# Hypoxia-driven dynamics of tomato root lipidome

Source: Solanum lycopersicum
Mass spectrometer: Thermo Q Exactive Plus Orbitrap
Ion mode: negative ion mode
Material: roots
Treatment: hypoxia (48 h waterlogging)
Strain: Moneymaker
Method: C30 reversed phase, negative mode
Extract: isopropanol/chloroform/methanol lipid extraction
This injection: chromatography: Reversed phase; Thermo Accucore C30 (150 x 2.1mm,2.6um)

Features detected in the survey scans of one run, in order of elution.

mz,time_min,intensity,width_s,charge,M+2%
197.962,22.18,8.5e4,20,-,-
187.888,22.18,6.2e4,18,-,-
133.922,22.20,3.1e5,17,1,-
222.878,22.20,2.9e5,21,-,-
100.924,22.20,2.0e5,18,1,-
213.910,22.20,2.0e5,18,1,-
219.878,22.20,1.9e5,21,1,61
112.980,22.20,1.9e5,11,-,-
113.023,22.20,1.8e5,6,-,-
294.950,22.20,9.1e4,13,-,-
134.920,22.20,7.4e4,16,-,-
159.893,22.20,6.6e4,21,-,-
259.900,22.20,6.6e4,16,-,-
333.856,22.20,6.6e4,8,-,-
258.901,22.21,3.7e5,14,-,-
142.928,22.21,3.2e5,17,-,-
220.877,22.21,2.1e5,21,-,-
271.016,22.21,1.3e5,13,-,-
130.928,22.21,1.3e5,17,-,-
200.858,22.21,1.2e5,14,-,-
162.892,22.21,1.0e5,20,-,-
190.887,22.21,8.7e4,22,-,-
334.854,22.21,7.6e4,11,-,-
118.935,22.21,7.4e4,16,-,-
160.892,22.21,6.7e4,21,-,-
134.893,22.23,3.1e5,15,-,-
216.879,22.23,1.8e5,21,-,-
131.914,22.23,1.4e5,17,1,-
218.877,22.23,1.2e5,20,-,-
336.856,22.23,9.9e4,11,-,-
210.916,22.23,9.7e4,19,-,-
290.866,22.23,6.3e4,39,-,-
317.006,22.23,5.9e4,9,-,-
158.968,22.23,5.5e4,12,-,-
838.630,22.25,2.2e5,8,1,15
114.933,22.25,2.2e5,17,-,-
792.633,22.25,1.8e5,5,1,12
136.890,22.25,9.0e4,14,-,-
724.646,22.26,3.6e5,6,1,13
112.981,22.26,1.3e5,6,-,-
227.981,22.26,6.4e4,10,-,-
112.945,22.27,1.3e5,5,-,-
112.980,22.28,1.0e5,8,-,-
113.023,22.29,1.9e5,6,-,-
261.914,22.30,9.2e4,27,-,-
112.946,22.30,7.7e4,3,-,-
228.905,22.30,1.4e5,23,-,-
860.660,22.37,9.1e4,8,1,-
103.039,22.41,9.5e4,2,-,-
883.667,22.42,3.1e5,9,1,18
898.699,22.42,6.8e4,8,1,20
113.023,22.44,9.7e4,6,-,-
116.927,22.45,3.7e5,4,-,-
113.023,22.47,1.1e5,3,-,-
112.944,22.48,5.7e4,2,-,-
112.980,22.49,8.7e4,5,-,-
112.945,22.55,9.1e4,6,-,-
637.556,22.58,1.5e5,11,1,11
117.918,22.58,7.5e4,3,-,-
113.925,22.59,1.8e5,4,-,-
134.893,22.59,1.0e5,2,-,-
127.039,22.59,5.8e4,12,-,-
712.646,22.60,2.3e5,9,1,16
780.633,22.60,8.0e4,7,1,-
585.525,22.60,7.2e4,27,-,-
133.922,22.65,2.6e5,7,-,-
142.928,22.65,2.5e5,6,-,-
158.990,22.65,8.1e4,17,-,-
114.933,22.69,2.2e5,8,-,-
117.918,22.69,1.9e5,7,-,-
113.022,22.69,1.7e5,6,-,-
112.945,22.70,1.6e5,8,-,-
571.509,22.70,7.9e4,29,-,-
127.039,22.70,6.0e4,2,-,-
792.633,22.71,2.2e5,9,1,-
101.923,22.71,5.5e4,24,-,-
871.667,22.71,9.1e4,10,1,-
147.920,22.72,7.6e4,50,-,-
159.978,22.74,3.1e5,27,-,-
838.623,22.74,1.8e5,10,1,28
112.980,22.74,1.8e5,14,-,-
156.980,22.75,4.5e5,27,-,-
114.933,22.75,2.5e5,18,-,-
131.914,22.75,1.5e5,25,-,-
127.039,22.75,6.4e4,3,-,-
158.967,22.75,6.2e4,10,-,-
159.038,22.75,5.5e4,12,-,-
657.583,22.77,8.2e4,7,1,-
158.981,22.78,5.9e4,17,-,-
433.369,22.79,3.2e5,28,1,7
113.023,22.79,1.8e5,4,-,-
130.928,22.79,1.5e5,25,-,-
146.921,22.79,1.4e5,24,-,-
134.921,22.79,8.4e4,24,-,-
333.856,22.79,8.0e4,19,-,-
330.857,22.79,7.3e4,19,-,-
133.922,22.80,3.3e5,12,-,-
101.932,22.80,2.1e5,24,-,-
100.924,22.80,1.9e5,16,-,-
231.931,22.80,1.5e5,34,-,-
118.935,22.80,8.4e4,24,-,-
845.651,22.80,7.6e4,10,-,-
146.926,22.80,7.4e4,24,-,-
214.909,22.80,6.4e4,22,-,-
290.866,22.80,6.1e4,28,-,-
335.856,22.80,5.7e4,20,-,-
160.917,22.83,2.3e5,24,-,-
112.980,22.84,1.7e5,18,-,-
159.893,22.86,6.5e4,23,-,-
258.901,22.87,4.5e5,22,-,-
113.925,22.87,3.8e5,19,-,-
134.893,22.87,3.8e5,23,-,-
222.878,22.87,3.1e5,24,-,-
118.923,22.87,3.0e5,22,-,-
189.920,22.87,2.9e5,26,-,-
160.973,22.87,2.7e5,27,-,-
213.910,22.87,2.1e5,25,-,-
219.878,22.87,2.0e5,24,-,-
200.858,22.87,1.8e5,22,-,-
112.944,22.87,1.5e5,4,-,-
145.930,22.87,1.3e5,24,-,-
294.950,22.87,1.2e5,25,-,-
336.855,22.87,1.1e5,22,-,-
197.962,22.87,1.1e5,26,-,-
160.978,22.87,1.0e5,27,-,-
190.887,22.87,9.7e4,24,-,-
160.891,22.87,8.0e4,24,-,-
127.039,22.87,6.7e4,10,-,-
184.889,22.87,6.4e4,24,-,-
135.894,22.87,5.5e4,23,-,-
142.928,22.88,3.4e5,20,-,-
220.877,22.88,2.0e5,24,-,-
216.879,22.88,1.8e5,24,-,-
112.987,22.88,1.7e5,27,-,-
210.916,22.88,1.2e5,23,-,-
148.918,22.88,7.1e4,63,-,-
334.855,22.88,6.9e4,23,-,-
102.930,22.88,6.7e4,13,-,-
317.006,22.88,6.5e4,23,-,-
156.894,22.88,5.8e4,24,-,-
341.857,22.88,5.5e4,26,-,-
145.049,22.90,2.3e5,163,-,-
224.880,22.90,1.2e5,23,-,-
131.034,22.90,1.1e5,186,-,-
259.900,22.90,1.0e5,20,-,-
280.898,22.90,6.2e4,17,-,-
271.016,22.91,1.7e5,25,-,-
112.946,22.91,1.6e5,17,-,-
112.980,22.91,1.6e5,12,-,-
136.890,22.91,1.4e5,23,-,-
180.972,22.91,8.9e4,28,-,-
145.926,22.91,8.5e4,24,1,-
814.633,22.91,7.8e4,7,1,21
188.887,22.91,6.5e4,23,-,-
342.855,22.91,6.3e4,26,-,-
256.906,22.91,5.8e4,18,-,-
115.879,22.91,5.6e4,13,-,-
221.878,22.93,1.2e5,23,-,-
822.644,22.93,8.1e4,9,-,-
162.892,22.94,8.9e4,24,-,-
112.980,22.95,1.9e5,10,-,-
218.877,22.95,1.1e5,24,-,-
868.634,22.95,5.8e4,9,1,23
248.960,22.96,3.0e5,27,1,-
113.023,22.96,2.1e5,6,-,-
100.924,22.96,1.8e5,6,-,-
754.657,22.96,1.6e5,8,1,16
679.567,22.96,1.4e5,7,1,10
158.990,22.96,1.1e5,16,-,-
227.981,22.97,9.4e4,25,-,-
928.701,22.99,1.6e5,10,1,24
127.039,22.99,6.1e4,4,-,-
103.039,23.00,1.3e5,83,-,-
599.541,23.01,2.1e5,8,1,10
112.989,23.01,1.5e5,5,-,-
112.991,23.01,5.8e4,13,-,-
112.945,23.02,1.4e5,5,-,-
128.958,23.02,7.0e4,38,-,-
113.023,23.04,1.5e5,2,-,-
112.980,23.04,1.2e5,9,-,-
146.922,23.08,1.5e5,35,-,-
113.023,23.10,7.9e4,3,-,-
100.932,23.12,1.6e5,2,-,-
840.647,23.12,8.3e4,16,-,-
158.977,23.12,5.9e4,3,-,-
113.023,23.14,1.0e5,3,-,-
983.732,23.21,6.5e4,10,1,24
113.024,23.22,9.3e4,2,-,-
112.946,23.22,8.9e4,5,-,-
112.945,23.27,1.5e5,8,-,-
112.980,23.29,1.7e5,12,-,-
726.662,23.29,1.2e5,7,1,11
852.648,23.30,1.2e5,9,1,-
127.039,23.30,6.0e4,19,-,-
133.922,23.31,1.8e5,7,-,-
599.541,23.31,1.6e5,17,1,14
113.022,23.33,2.0e5,8,-,-
149.936,23.38,4.3e5,107,-,-
112.946,23.38,2.1e5,7,-,-
290.866,23.38,6.7e4,16,-,-
156.894,23.38,5.7e4,13,-,-
187.888,23.38,5.7e4,27,-,-
663.572,23.39,4.7e5,11,1,16
248.960,23.39,2.6e5,8,1,-
118.923,23.39,2.1e5,11,-,-
112.980,23.39,2.0e5,12,-,-
114.933,23.39,2.0e5,24,-,-
220.877,23.39,2.0e5,27,-,-
117.918,23.39,1.9e5,28,-,-
219.878,23.39,1.9e5,27,1,61
112.989,23.39,1.7e5,7,-,-
101.932,23.39,1.7e5,27,1,-
216.879,23.39,1.7e5,19,-,-
130.928,23.39,1.3e5,28,-,-
218.877,23.39,1.2e5,14,-,-
197.962,23.39,1.1e5,9,-,-
190.887,23.39,1.1e5,26,-,-
162.892,23.39,9.7e4,13,-,-
294.950,23.39,9.4e4,10,1,-
159.893,23.39,6.9e4,13,-,-
112.990,23.39,6.2e4,9,-,-
342.855,23.39,6.1e4,16,-,-
160.892,23.39,5.8e4,16,-,-
222.878,23.39,3.0e5,27,-,-
113.022,23.39,1.7e5,2,-,-
271.016,23.39,1.3e5,9,-,-
224.880,23.39,1.3e5,15,-,-
184.889,23.39,5.7e4,16,1,55
299.919,23.39,5.6e4,12,-,-
259.901,23.40,7.9e4,11,-,-
117.935,23.41,4.9e5,14,-,-
916.701,23.41,1.6e5,8,1,25
738.662,23.41,8.1e4,7,-,-
341.857,23.41,6.4e4,15,-,-
334.854,23.41,6.2e4,12,-,-
113.023,23.42,2.1e5,3,-,-
188.887,23.42,5.5e4,27,-,-
145.930,23.43,9.7e4,16,-,-
231.931,23.47,2.1e5,30,-,-
113.023,23.47,2.0e5,5,-,-
146.922,23.47,1.3e5,12,-,-
158.990,23.47,9.0e4,3,-,-
112.945,23.48,1.5e5,5,-,-
127.039,23.48,6.4e4,2,-,-
112.946,23.52,1.6e5,3,-,-
134.893,23.52,3.1e5,19,-,-
842.655,23.52,1.6e5,8,1,-
146.922,23.53,1.1e5,3,-,-
112.980,23.54,1.7e5,10,-,-
117.935,23.55,3.4e5,5,-,-
146.922,23.56,1.2e5,3,-,-
212.849,23.56,8.6e4,27,-,-
136.890,23.57,1.0e5,28,-,-
158.990,23.57,9.5e4,9,-,-
112.980,23.59,1.7e5,13,-,-
127.039,23.59,6.7e4,13,-,-
871.667,23.60,3.9e5,8,1,-
112.945,23.60,1.8e5,12,-,-
121.028,23.60,1.8e5,717,-,-
209.849,23.60,5.8e4,26,-,-
815.692,23.62,5.7e4,8,-,-
160.917,23.64,1.9e5,28,-,-
112.946,23.64,1.3e5,7,-,-
336.855,23.64,9.8e4,12,1,40
118.935,23.64,6.7e4,12,-,-
726.662,23.64,6.6e4,8,1,-
117.927,23.66,4.8e5,28,1,6
156.980,23.66,4.4e5,29,-,-
134.893,23.66,3.6e5,11,-,-
258.901,23.66,3.3e5,12,-,-
433.368,23.66,3.3e5,21,1,6
113.925,23.66,2.9e5,28,-,-
133.922,23.66,2.7e5,23,1,-
142.928,23.66,2.6e5,27,-,-
189.920,23.66,2.4e5,29,-,-
248.960,23.66,2.2e5,9,-,-
213.910,23.66,1.8e5,9,1,-
271.016,23.66,1.5e5,8,-,-
200.858,23.66,1.3e5,8,-,-
131.914,23.66,1.3e5,28,1,-
145.930,23.66,1.1e5,13,-,-
294.950,23.66,9.3e4,9,1,-
210.916,23.66,8.4e4,11,-,-
134.920,23.66,8.1e4,12,-,-
330.857,23.66,6.6e4,11,-,-
333.856,23.66,6.1e4,12,-,-
113.023,23.69,2.0e5,11,-,-
197.962,23.69,9.1e4,8,-,-
113.022,23.70,8.1e4,4,-,-
738.662,23.78,1.7e5,9,1,18
871.667,23.80,3.7e5,7,1,-
146.922,23.82,1.7e5,26,-,-
228.905,23.82,1.6e5,40,-,-
873.673,23.82,7.2e4,6,1,-
112.946,23.84,8.2e4,2,-,-
113.023,23.85,1.5e5,3,-,-
112.944,23.87,9.2e4,3,-,-
133.922,23.90,1.3e5,4,-,-
828.649,23.93,3.4e5,7,1,15
112.946,23.93,1.6e5,6,-,-
885.682,23.93,6.0e4,13,1,31
239.059,23.96,6.5e4,7,-,-
663.572,23.96,5.7e4,19,-,-
197.962,24.00,1.6e5,19,-,-
342.855,24.00,6.2e4,24,-,-
942.717,24.01,1.1e5,11,1,-
280.898,24.01,1.0e5,17,-,-
188.887,24.02,6.4e4,22,-,-
271.016,24.03,2.6e5,18,-,-
341.857,24.03,6.4e4,24,-,-
112.980,24.04,1.8e5,13,-,-
290.866,24.04,9.1e4,23,-,-
147.920,24.04,8.7e4,67,-,-
113.023,24.05,2.5e5,2,-,-
294.950,24.05,1.6e5,19,1,-
218.877,24.05,1.2e5,22,-,-
127.039,24.05,6.6e4,18,-,-
160.892,24.05,6.2e4,23,-,-
145.930,24.05,1.0e5,25,-,-
148.918,24.05,8.0e4,185,-,-
288.865,24.05,6.4e4,17,-,-
146.926,24.05,5.8e4,22,-,-
176.912,24.05,5.5e4,16,-,-
160.917,24.07,1.9e5,24,-,-
259.900,24.07,8.3e4,20,-,-
222.878,24.10,3.1e5,22,-,-
113.925,24.10,2.8e5,22,-,-
220.877,24.10,2.1e5,22,-,-
112.945,24.10,2.0e5,6,-,-
224.880,24.10,1.3e5,22,-,-
130.928,24.10,1.2e5,22,-,-
180.972,24.10,9.9e4,24,-,-
162.892,24.10,9.1e4,22,-,-
118.935,24.10,7.3e4,21,-,-
156.894,24.10,5.7e4,23,-,-
118.923,24.12,2.9e5,11,-,-
133.922,24.12,2.6e5,22,-,-
142.928,24.12,2.6e5,21,-,-
213.910,24.12,2.1e5,18,-,-
189.920,24.12,2.1e5,25,-,-
134.920,24.12,6.9e4,13,-,-
335.856,24.12,6.3e4,20,-,-
287.866,24.12,6.2e4,17,-,-
258.901,24.13,4.2e5,21,-,-
160.973,24.13,2.4e5,22,-,-
112.980,24.13,2.0e5,15,-,-
114.933,24.13,2.0e5,24,-,-
216.879,24.13,1.9e5,22,-,-
101.932,24.13,1.8e5,21,-,-
200.858,24.13,1.5e5,21,-,-
136.890,24.13,1.4e5,23,-,-
210.916,24.13,1.2e5,19,-,-
221.878,24.13,1.2e5,22,-,-
333.856,24.13,1.0e5,19,-,-
330.857,24.13,7.3e4,18,-,-
317.006,24.13,6.5e4,18,-,-
338.857,24.13,5.7e4,20,-,-
112.946,24.15,2.0e5,6,-,-
159.978,24.16,2.3e5,25,-,-
100.924,24.16,1.6e5,22,-,-
131.914,24.16,1.4e5,23,1,-
214.909,24.16,6.0e4,19,-,-
149.936,24.17,4.4e5,18,-,-
156.980,24.17,3.8e5,25,1,-
113.023,24.17,2.2e5,3,-,-
219.878,24.17,2.0e5,22,1,-
117.918,24.17,1.9e5,22,-,-
112.980,24.17,1.8e5,11,-,-
336.855,24.17,1.4e5,19,-,-
639.572,24.17,9.9e4,11,1,-
190.887,24.17,9.6e4,22,-,-
184.889,24.17,6.7e4,21,-,-
187.888,24.17,6.2e4,23,-,-
134.893,24.19,4.1e5,24,-,-
112.980,24.19,1.9e5,11,-,-
112.944,24.19,1.6e5,6,-,-
434.372,24.19,1.0e5,20,-,-
334.855,24.20,7.7e4,21,-,-
127.039,24.21,5.7e4,11,-,-
145.049,24.22,2.2e5,35,-,-
158.990,24.22,1.0e5,22,-,-
113.023,24.23,2.0e5,4,-,-
145.049,24.24,2.3e5,12,-,-
209.849,24.24,6.4e4,21,-,-
212.849,24.25,9.1e4,21,-,-
112.981,24.27,1.2e5,3,-,-
210.848,24.27,6.4e4,14,-,-
683.598,24.29,8.3e4,6,-,-
752.677,24.31,7.7e4,5,1,-
859.667,24.42,3.3e5,6,-,-
112.980,24.42,1.3e5,10,-,-
861.678,24.42,7.3e4,8,-,-
113.023,24.43,1.6e5,11,-,-
860.670,24.44,1.8e5,6,-,-
146.922,24.44,1.4e5,34,-,-
663.572,24.45,6.7e4,9,1,-
149.936,24.49,4.2e5,76,-,-
174.955,24.51,2.6e5,316,-,-
112.980,24.51,2.0e5,11,-,-
740.678,24.51,7.6e4,6,1,-
